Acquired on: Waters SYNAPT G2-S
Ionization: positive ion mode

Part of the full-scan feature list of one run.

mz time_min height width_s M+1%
401.220 0.32 4.1e2 6 -
801.255 0.39 6.7e2 9 -
688.196 0.41 8.0e2 28 -
782.154 0.41 5.2e2 10 -
528.512 0.43 6.4e2 28 -
363.370 0.44 4.6e2 14 -
516.542 0.49 6.4e2 24 -
140.002 0.51 7.5e2 7 -
335.341 0.51 4.0e2 7 -
230.247 0.55 6.7e2 22 -
631.112 0.57 4.1e2 11 -
315.085 0.59 1.8e3 3 -
279.232 0.61 1.3e3 5 -
127.039 0.61 1.1e3 4 -
158.096 0.61 8.7e2 3 -
613.183 0.61 8.5e2 13 -
230.154 0.61 6.6e2 3 -
289.180 0.61 5.3e2 5 -
164.107 0.63 1.9e3 5 -
153.069 0.63 1.6e3 10 -
137.023 0.63 1.4e3 5 -
762.218 0.63 1.2e3 14 -
178.122 0.63 1.0e3 8 -
242.057 0.63 9.9e2 10 -
179.143 0.63 9.8e2 5 -
214.123 0.63 7.5e2 4 -
139.054 0.63 4.2e2 7 -
123.117 0.64 1.7e3 4 -
107.085 0.64 1.7e3 6 -
204.102 0.64 1.4e3 4 -
125.096 0.64 1.3e3 4 -
271.083 0.64 1.3e3 5 -
197.060 0.64 1.3e3 6 -
109.101 0.64 1.2e3 6 -
294.242 0.64 1.2e3 5 -
207.138 0.64 1.1e3 5 -
139.112 0.64 9.7e2 5 -
177.164 0.64 7.6e2 6 -
137.132 0.64 6.6e2 6 -
127.112 0.64 6.3e2 6 -
221.117 0.64 5.3e2 5 -
147.067 0.64 4.4e2 6 -
837.236 0.64 4.3e2 9 -
219.102 0.64 3.9e2 6 -
165.054 0.66 1.2e3 5 -
333.168 0.66 9.8e2 7 -
177.055 0.66 9.4e2 6 -
310.237 0.66 7.6e2 5 -
181.169 0.66 7.1e2 5 -
179.034 0.66 5.6e2 6 -
165.128 0.66 4.3e2 5 -
193.049 0.68 1.8e3 5 -
449.252 0.68 1.6e3 3 -
195.099 0.68 1.6e3 5 -
165.102 0.68 1.5e3 6 -
267.157 0.68 1.2e3 10 -
333.206 0.68 5.0e2 6 -
155.070 0.68 4.2e2 6 -
157.102 0.69 1.7e3 9 -
196.133 0.69 1.2e3 14 -
194.154 0.69 8.9e2 14 -
133.052 0.71 1.9e3 4 -
836.237 0.71 1.1e3 12 -
107.049 0.71 6.8e2 9 -
166.097 0.73 1.4e3 8 -
225.160 0.73 1.3e3 9 -
347.186 0.73 1.0e3 12 -
151.086 0.75 1.7e3 7 -
211.145 0.75 1.6e3 8 -
195.113 0.75 1.6e3 6 -
253.050 0.75 1.3e3 4 -
136.075 0.75 1.0e3 6 -
222.112 0.75 8.1e2 8 -
269.135 0.75 5.5e2 7 -
375.180 0.75 4.8e2 7 -
227.140 0.76 1.9e3 7 -
276.123 0.76 1.9e3 5 -
114.066 0.76 1.8e3 4 -
120.081 0.76 1.8e3 6 -
149.060 0.76 1.8e3 7 -
330.173 0.76 1.7e3 4 -
225.123 0.76 1.6e3 13 -
191.143 0.76 1.6e3 9 -
173.132 0.76 1.5e3 6 -
150.091 0.76 1.5e3 6 -
225.148 0.76 1.5e3 4 -
100.076 0.76 1.4e3 5 -
235.169 0.76 1.4e3 5 -
169.133 0.76 1.4e3 6 -
168.080 0.76 1.4e3 4 -
194.118 0.76 1.3e3 5 -
181.085 0.76 1.3e3 9 -
201.162 0.76 1.3e3 4 -
112.075 0.76 1.3e3 12 -
187.148 0.76 1.3e3 8 -
210.112 0.76 1.2e3 10 -
180.102 0.76 1.2e3 12 -
126.091 0.76 1.2e3 9 -
153.054 0.76 1.1e3 3 -
141.070 0.76 1.1e3 3 -
169.098 0.76 1.1e3 6 -
150.055 0.76 1.0e3 9 -
114.091 0.76 1.0e3 10 -
249.148 0.76 9.9e2 5 -
217.158 0.76 9.5e2 9 -
254.138 0.76 9.1e2 7 -
155.084 0.76 9.0e2 4 -
226.107 0.76 8.9e2 7 -
171.116 0.76 8.8e2 8 -
153.102 0.76 8.7e2 10 -
194.080 0.76 8.1e2 10 -
138.055 0.76 6.8e2 10 -
175.112 0.78 1.9e3 4 -
248.128 0.78 1.9e3 5 -
180.113 0.78 1.9e3 6 -
131.085 0.78 1.9e3 6 -
290.140 0.78 1.9e3 8 -
251.149 0.78 1.8e3 9 -
165.091 0.78 1.8e3 4 -
123.117 0.78 1.8e3 6 -
179.106 0.78 1.8e3 6 -
147.117 0.78 1.8e3 6 -
193.122 0.78 1.7e3 4 -
265.179 0.78 1.7e3 7 -
207.101 0.78 1.7e3 6 -
217.122 0.78 1.7e3 5 -
137.107 0.78 1.7e3 8 -
109.101 0.78 1.7e3 4 -
236.128 0.78 1.6e3 4 -
218.118 0.78 1.6e3 4 -
395.204 0.78 1.6e3 6 -
239.150 0.78 1.5e3 8 -
201.129 0.78 1.5e3 7 -
132.081 0.78 1.5e3 8 -
151.075 0.78 1.5e3 5 -
161.096 0.78 1.5e3 7 -
207.137 0.78 1.4e3 8 -
130.065 0.78 1.4e3 7 -
247.133 0.78 1.4e3 4 -
161.132 0.78 1.4e3 5 -
192.102 0.78 1.4e3 11 -
232.134 0.78 1.3e3 7 -
149.132 0.78 1.3e3 7 -
215.142 0.78 1.3e3 8 -
199.145 0.78 1.3e3 5 -
128.062 0.78 1.2e3 13 -
245.154 0.78 1.2e3 6 -
163.075 0.78 1.2e3 9 -
193.085 0.78 1.2e3 8 -
139.112 0.78 1.2e3 11 -
209.116 0.78 1.2e3 7 -
115.054 0.78 1.2e3 5 -
203.143 0.78 1.2e3 5 -
133.064 0.78 1.2e3 20 -
147.080 0.78 1.1e3 5 -
189.091 0.78 1.1e3 6 -
231.112 0.78 1.1e3 9 -
176.107 0.78 1.1e3 10 -
206.118 0.78 1.1e3 8 -
253.142 0.78 1.1e3 7 -
251.139 0.78 1.1e3 10 -
263.128 0.78 1.1e3 6 -
224.092 0.78 1.1e3 6 -
261.148 0.78 1.1e3 7 -
245.117 0.78 1.1e3 6 -
236.091 0.78 1.1e3 12 -
125.059 0.78 1.0e3 5 -
324.181 0.78 1.0e3 5 -
232.095 0.78 1.0e3 9 -
222.150 0.78 1.0e3 8 -
187.111 0.78 9.9e2 10 -
228.102 0.78 9.9e2 14 -
267.171 0.78 9.4e2 6 -
254.101 0.78 9.3e2 9 -
228.122 0.78 9.1e2 5 -
109.065 0.78 9.0e2 8 -
163.039 0.78 8.7e2 8 -
205.159 0.78 8.7e2 6 -
277.145 0.78 8.6e2 9 -
311.181 0.78 8.6e2 10 -
212.126 0.78 8.5e2 15 -
230.117 0.78 8.4e2 7 -
212.164 0.78 8.3e2 13 -
128.071 0.78 8.1e2 8 -
208.133 0.78 8.0e2 14 -
263.139 0.78 7.7e2 7 -
320.186 0.78 7.4e2 10 -
377.154 0.78 7.3e2 6 -
284.185 0.78 7.1e2 9 -
238.144 0.80 1.8e3 14 -
181.122 0.80 1.6e3 11 -
223.144 0.80 1.5e3 9 -
280.152 0.80 1.4e3 9 -
238.105 0.80 1.4e3 6 -
327.177 0.80 8.7e2 7 -
198.112 0.80 8.5e2 10 -
251.127 0.80 8.1e2 5 -
210.149 0.80 7.3e2 11 -
265.142 0.80 7.1e2 9 -
147.044 0.80 6.9e2 11 -
309.167 0.80 6.7e2 10 -
461.107 0.81 1.9e3 4 -
342.226 0.81 1.9e3 4 -
262.111 0.81 1.6e3 8 -
279.157 0.81 1.5e3 8 -
396.237 0.81 1.3e3 6 -
288.179 0.81 1.1e3 4 -
251.088 0.81 9.4e2 7 -
329.155 0.81 7.2e2 7 -
249.134 0.81 7.0e2 14 -
303.160 0.81 6.5e2 12 -
217.105 0.81 5.1e2 14 -
240.159 0.84 1.9e3 12 -
280.094 0.84 1.6e3 7 -
328.211 0.84 1.3e3 8 -
315.228 0.84 1.1e3 11 -
190.069 0.84 9.0e2 6 -
397.147 0.84 7.7e2 6 -
416.301 0.84 6.4e2 6 -
413.120 0.84 6.2e2 8 -
325.154 0.84 6.2e2 7 -
275.126 0.84 5.3e2 8 -
168.066 0.86 1.8e3 25 -
281.150 0.86 1.5e3 9 -
213.124 0.86 1.4e3 25 -
224.128 0.86 1.2e3 13 -
122.024 0.86 1.1e3 11 -
186.112 0.86 1.1e3 9 -
324.121 0.86 9.1e2 7 -
168.102 0.86 9.0e2 15 -
271.097 0.86 8.7e2 9 -
268.299 0.86 7.1e2 7 -
165.102 0.86 5.5e2 4 -
164.108 0.86 5.0e2 8 -
286.166 0.86 4.3e2 8 -
181.108 0.88 9.8e2 8 -
200.164 0.88 8.0e2 8 -
240.268 0.88 7.7e2 5 -
299.127 0.88 7.2e2 7 -
169.121 0.88 6.2e2 7 -
304.299 0.89 1.6e3 8 -
156.065 0.89 9.9e2 14 -
255.134 0.89 6.3e2 15 -
182.117 0.89 3.9e2 10 -
167.070 0.91 4.1e2 12 -
309.145 0.93 1.3e3 12 -
284.330 0.93 8.3e2 6 -
260.184 0.93 5.5e2 7 -
191.108 0.93 4.9e2 8 -
253.144 0.93 4.7e2 8 -
135.056 0.95 6.6e2 9 -
762.217 0.98 8.0e2 10 -
259.096 1.00 1.3e3 17 -
687.199 1.00 1.2e3 13 59
836.235 1.00 6.5e2 9 -
228.195 1.00 4.6e2 10 -
135.092 1.00 4.6e2 11 -
613.181 1.00 4.6e2 12 -
260.099 1.00 4.2e2 7 -
409.182 1.01 1.5e3 8 -
160.097 1.01 1.4e3 23 -
536.163 1.01 1.3e3 13 45
139.087 1.01 1.1e3 37 -
835.232 1.01 9.6e2 11 50
175.087 1.01 6.2e2 28 -
212.059 1.01 6.1e2 25 -
301.067 1.01 5.0e2 8 -
221.129 1.01 4.2e2 10 -
415.036 1.01 3.9e2 10 -
393.209 1.01 3.8e2 5 -
199.107 1.03 1.8e3 15 -
355.070 1.03 9.0e2 10 -
281.052 1.03 8.7e2 16 -
453.209 1.03 8.1e2 4 -
163.086 1.03 7.1e2 21 -
251.102 1.03 7.1e2 18 -
325.953 1.03 4.9e2 6 -
300.917 1.03 4.6e2 13 -
279.133 1.03 4.2e2 19 -
435.130 1.03 4.1e2 10 -
401.217 1.03 3.8e2 11 -
218.077 1.05 1.3e3 15 -
186.057 1.05 5.0e2 19 -
194.154 1.05 4.8e2 20 -
341.017 1.05 4.7e2 10 -
528.513 1.05 4.3e2 7 -
210.184 1.05 4.2e2 13 -
149.060 1.07 1.0e3 12 -
551.630 1.07 6.4e2 8 -
185.093 1.07 5.9e2 28 -
196.170 1.07 5.4e2 10 -
326.376 1.07 4.0e2 7 -
267.135 1.08 1.0e3 37 -
423.198 1.08 8.6e2 26 -
439.172 1.08 8.3e2 21 -
113.071 1.08 7.9e2 9 -
151.123 1.08 6.9e2 9 -
125.047 1.08 6.7e2 20 -
124.087 1.08 5.7e2 7 -
212.103 1.08 4.0e2 19 -
292.151 1.11 1.5e3 19 29
183.113 1.11 1.2e3 34 -
308.126 1.11 1.1e3 11 28
403.136 1.11 9.8e2 29 -
149.071 1.11 8.5e2 13 -
142.098 1.11 8.0e2 34 -
330.107 1.11 7.7e2 13 -
365.111 1.11 7.2e2 16 -
209.092 1.11 5.9e2 8 -
146.071 1.11 5.7e2 17 -
349.136 1.11 5.6e2 32 -
251.032 1.11 4.7e2 8 -
781.146 1.11 4.4e2 8 -
230.080 1.11 4.1e2 18 -
484.990 1.11 4.1e2 19 -
329.193 1.13 1.6e3 26 -
319.126 1.13 1.6e3 25 26
425.158 1.13 6.9e2 14 -
242.100 1.13 6.3e2 9 -
385.164 1.13 6.1e2 14 -
311.125 1.13 5.7e2 26 -
343.152 1.13 4.9e2 17 -
265.116 1.13 4.6e2 10 -
125.071 1.15 1.3e3 31 -
234.050 1.15 1.2e3 18 27
335.100 1.15 9.7e2 26 -
289.033 1.15 9.6e2 17 -
253.118 1.15 9.6e2 18 -
511.039 1.15 7.5e2 17 -
220.170 1.15 7.4e2 4 -
387.162 1.15 7.2e2 19 -
427.172 1.15 6.7e2 25 -
197.091 1.15 6.5e2 22 -
260.125 1.15 5.9e2 21 -
330.014 1.15 5.6e2 14 -
440.132 1.15 5.1e2 19 -
205.097 1.15 4.7e2 20 -
335.124 1.15 4.2e2 10 -
346.080 1.16 9.7e2 11 -
473.083 1.16 8.1e2 39 -
325.089 1.16 7.0e2 27 -
385.089 1.16 6.2e2 6 -
227.100 1.16 5.5e2 8 -
156.078 1.16 5.2e2 5 -
275.125 1.16 4.7e2 23 -
179.081 1.16 4.5e2 37 -
387.139 1.16 4.3e2 4 -
294.138 1.16 3.8e2 15 -
223.107 1.18 1.1e3 14 -
272.092 1.18 1.0e3 25 -
302.066 1.18 5.6e2 28 -
375.098 1.18 5.5e2 23 -
237.121 1.18 5.4e2 10 -
321.167 1.18 5.0e2 18 -
164.143 1.18 4.9e2 4 -
341.064 1.18 4.9e2 19 -
345.132 1.18 4.8e2 14 -
497.152 1.18 4.3e2 8 -
445.109 1.18 4.0e2 14 -
265.079 1.20 1.2e3 7 -
240.121 1.20 8.6e2 45 -
343.115 1.20 7.1e2 8 -
237.134 1.20 6.1e2 30 -
454.150 1.20 6.0e2 7 -
310.147 1.20 5.4e2 23 -
273.060 1.20 5.0e2 12 -
283.075 1.20 4.3e2 21 -
411.197 1.20 3.8e2 6 -
106.065 1.20 3.8e2 12 -
293.136 1.21 1.8e3 26 -
152.070 1.21 1.7e3 19 -
305.089 1.21 1.5e3 13 -
252.084 1.21 8.9e2 16 -
429.187 1.21 7.1e2 15 -
212.091 1.21 5.7e2 16 -
361.070 1.21 5.6e2 7 -
327.140 1.21 4.9e2 22 -
457.110 1.21 4.7e2 19 -
371.144 1.21 4.2e2 16 -
780.146 1.21 4.0e2 12 -
294.051 1.21 4.0e2 16 -
314.040 1.21 3.8e2 13 -
309.109 1.23 1.6e3 25 -
162.055 1.23 4.6e2 18 -
301.065 1.25 1.7e3 13 -
345.167 1.25 1.1e3 23 -
351.105 1.25 8.7e2 16 -
371.073 1.25 7.5e2 25 -
157.097 1.25 6.7e2 39 -
405.132 1.25 5.1e2 17 -
170.081 1.27 1.1e3 31 -
684.205 1.27 5.6e2 9 -
251.064 1.27 5.6e2 25 -
164.071 1.27 5.1e2 40 -
281.092 1.27 4.0e2 13 -
290.135 1.27 3.8e2 19 -
158.025 1.28 4.2e2 25 -
256.115 1.28 4.2e2 17 -
311.108 1.30 3.9e2 14 -
367.078 1.32 1.1e3 19 -
